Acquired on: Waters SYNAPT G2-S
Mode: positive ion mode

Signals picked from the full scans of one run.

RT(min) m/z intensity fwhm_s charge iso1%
1.33 154.050 8.2e3 16 - -
1.33 269.111 4.9e3 16 - -
1.33 150.055 4.8e3 16 - -
1.33 230.102 4.8e3 16 - -
1.33 353.084 4.7e3 20 - -
1.33 137.060 4.2e3 20 - -
1.39 153.066 1.8e5 16 1 7
1.39 174.124 1.1e5 20 1 8
1.39 173.079 6.6e4 16 1 5
1.39 144.066 1.7e4 16 - -
1.39 367.063 6.5e3 20 1 31
1.39 110.060 5.1e3 16 - -
1.47 276.144 8.5e4 13 1 13
1.47 182.067 3.5e4 16 - -
1.47 343.063 2.6e4 16 - -
1.47 239.100 2.5e4 13 - -
1.47 166.050 1.2e4 16 - -
1.47 168.063 1.1e4 12 - -
1.47 187.058 7.4e3 20 - -
1.47 184.060 6.5e3 12 - -
1.47 112.076 3.9e3 20 - -
1.47 148.039 3.9e3 16 - -
1.47 186.056 3.6e3 16 - -
1.53 203.082 2.9e4 16 1 13
1.53 257.113 2.4e4 16 1 11
1.53 407.115 2.2e4 16 - -
1.53 221.092 1.6e4 16 - -
1.53 130.065 8.1e3 16 - -
1.53 147.048 7.3e3 16 - -
1.53 157.076 6.9e3 16 - -
1.53 158.060 6.4e3 16 - -
1.53 232.064 5.6e3 13 - -
1.53 145.050 5.2e3 20 - -
1.53 295.088 4.8e3 16 - -
1.61 183.052 9.0e4 15 - -
1.61 260.149 1.8e4 15 - -
1.61 227.125 1.2e4 15 - -
1.61 155.056 6.6e3 25 - -
1.61 122.026 5.2e3 41 - -
1.61 316.096 3.9e3 32 - -
1.61 218.139 3.9e3 20 - -
1.61 215.103 3.7e3 15 - -
1.61 289.089 3.6e3 12 - -
1.66 262.165 1.0e5 12 - -
1.66 125.024 8.7e3 17 - -
1.66 357.104 6.6e3 17 1 26
1.66 160.076 5.1e3 17 - -
1.66 403.156 5.1e3 17 - -
1.66 226.069 3.9e3 20 - -
1.66 379.086 3.6e3 17 - -
1.72 167.057 2.0e5 17 - -
1.72 180.088 1.6e5 15 1 10
1.72 288.144 5.7e4 15 - -
1.72 312.129 2.1e4 20 - -
1.72 152.032 1.4e4 24 - -
1.72 377.141 1.1e4 15 - -
1.72 165.066 8.6e3 24 - -
1.72 226.118 8.2e3 15 - -
1.72 249.085 6.8e3 17 - -
1.72 242.046 5.1e3 17 - -
1.72 199.108 3.9e3 12 - -
1.80 120.081 3.8e5 12 1 7
1.80 166.086 5.3e4 17 1 9
1.80 103.055 4.1e4 12 - -
1.80 137.046 3.4e4 12 - -
1.80 384.115 2.5e4 20 1 18
1.80 154.050 1.9e4 20 - -
1.80 182.079 1.6e4 20 - -
1.80 197.067 1.6e4 17 - -
1.80 169.098 1.5e4 20 - -
1.80 192.066 1.3e4 17 - -
1.80 112.051 9.4e3 25 - -
1.80 295.087 8.7e3 12 - -
1.80 118.087 8.6e3 17 - -
1.80 150.055 7.0e3 29 - -
1.80 100.076 6.8e3 20 - -
1.80 180.102 6.6e3 17 - -
1.80 174.055 6.4e3 17 - -
1.80 237.087 5.4e3 17 - -
1.80 209.092 5.3e3 12 - -
1.80 353.085 5.2e3 29 - -
1.80 256.117 4.9e3 25 - -
1.80 127.039 4.6e3 33 - -
1.80 131.050 4.3e3 29 - -
1.86 231.084 9.6e4 13 - -
1.86 242.100 8.5e4 13 - -
1.86 121.029 4.9e4 17 - -
1.86 279.133 4.3e4 13 - -
1.86 129.055 4.3e4 17 - -
1.86 274.164 2.4e4 17 - -
1.86 206.044 2.1e4 12 - -
1.86 200.071 2.1e4 32 1 19
1.86 223.096 1.9e4 12 - -
1.86 303.095 1.8e4 12 - -
1.86 240.123 1.4e4 25 - -
1.86 217.105 1.3e4 17 - -
1.86 381.078 1.3e4 12 - -
1.86 171.064 1.1e4 17 - -
1.86 243.134 9.6e3 20 - -
1.86 107.049 9.4e3 17 - -
1.86 165.055 8.2e3 20 - -
1.86 401.141 8.2e3 17 - -
1.86 194.118 6.5e3 13 - -
1.86 135.044 4.5e3 17 - -
1.86 241.119 4.2e3 25 - -
1.86 213.124 3.8e3 25 - -
1.94 181.072 7.7e5 12 - -
1.94 247.128 1.1e5 21 - -
1.94 132.045 8.1e4 17 - -
1.94 201.123 5.5e4 17 - -
1.94 132.102 3.6e4 13 - -
1.94 283.128 2.2e4 17 - -
1.94 255.133 2.2e4 24 - -
1.94 195.113 2.0e4 21 - -
1.94 130.050 1.9e4 22 - -
1.94 137.060 1.5e4 21 - -
1.94 172.038 1.5e4 13 - -
1.94 286.139 1.3e4 13 - -
1.94 172.097 1.2e4 33 - -
1.94 116.071 1.1e4 38 - -
1.94 229.118 9.6e3 17 - -
1.94 277.116 8.4e3 29 - -
1.94 126.092 7.6e3 29 - -
1.94 229.068 7.5e3 20 - -
1.94 209.128 6.6e3 22 - -
1.94 238.107 6.4e3 25 - -
1.94 155.070 5.8e3 13 - -
1.94 267.133 5.7e3 25 - -
1.94 326.132 5.5e3 21 - -
1.94 269.111 5.3e3 25 - -
1.94 299.159 5.2e3 33 - -
1.94 154.086 5.0e3 21 - -
1.94 136.039 4.9e3 17 - -
1.94 213.072 4.4e3 24 - -
1.94 156.077 4.0e3 22 - -
1.94 110.071 3.6e3 25 - -
1.94 254.101 3.5e3 44 - -
2.00 316.175 4.3e5 12 - -
2.00 188.071 3.2e5 21 - -
2.00 146.060 1.4e5 17 - -
2.00 151.039 1.2e5 13 - -
2.00 385.146 9.7e4 21 1 14
2.00 211.057 5.4e4 25 - -
2.00 261.144 5.2e4 17 - -
2.00 302.195 4.9e4 12 1 16
2.00 205.097 4.5e4 21 - -
2.00 118.065 4.0e4 17 - -
2.00 281.149 2.9e4 17 - -
2.00 235.107 2.2e4 17 - -
2.00 309.141 1.7e4 21 - -
2.00 319.135 1.4e4 17 - -
2.00 253.116 1.4e4 29 - -
2.00 344.206 1.4e4 17 - -
2.00 123.044 1.3e4 21 - -
2.00 255.083 9.6e3 21 - -
2.00 159.092 9.1e3 45 - -
2.00 218.081 9.1e3 29 - -
2.00 132.081 8.0e3 29 - -
2.00 212.090 7.9e3 29 - -
2.00 326.159 7.6e3 29 - -
2.00 204.067 7.5e3 24 - -
2.00 387.161 7.4e3 29 - -
2.00 282.116 7.3e3 13 - -
2.00 269.149 6.8e3 24 - -
2.00 257.100 6.5e3 25 - -
2.00 215.089 6.0e3 17 - -
2.00 115.054 5.9e3 21 - -
2.00 163.040 5.2e3 25 - -
2.00 133.102 5.0e3 53 - -
2.00 128.071 4.7e3 38 - -
2.00 134.060 4.6e3 21 - -
2.00 439.122 3.4e3 25 - -
2.09 244.155 6.8e5 24 - -
2.09 185.081 1.1e5 38 - -
2.09 288.180 6.2e4 21 - -
2.09 153.055 4.6e4 16 - -
2.09 346.222 3.9e4 21 - -
2.09 162.055 3.3e4 16 1 7
2.09 166.086 2.9e4 16 - -
2.09 125.060 2.0e4 16 - -
2.09 197.128 1.4e4 24 - -
2.09 195.065 1.3e4 16 - -
2.09 210.113 9.3e3 16 - -
2.09 327.141 7.2e3 12 - -
2.09 439.157 7.2e3 25 - -
2.09 151.076 5.2e3 16 - -
2.09 278.102 5.1e3 24 - -
2.15 360.201 3.5e4 17 - -
2.15 383.130 2.2e4 17 - -
2.15 395.094 1.3e4 37 - -
2.15 297.142 1.2e4 29 - -
2.15 290.196 7.6e3 33 - -
2.15 192.066 7.1e3 21 - -
2.15 301.085 6.7e3 29 - -
2.15 263.102 6.4e3 34 - -
2.15 109.065 5.9e3 21 - -
2.15 149.060 5.3e3 33 - -
2.15 179.071 4.2e3 49 - -
2.15 211.131 3.8e3 16 - -
2.15 191.106 3.5e3 21 - -
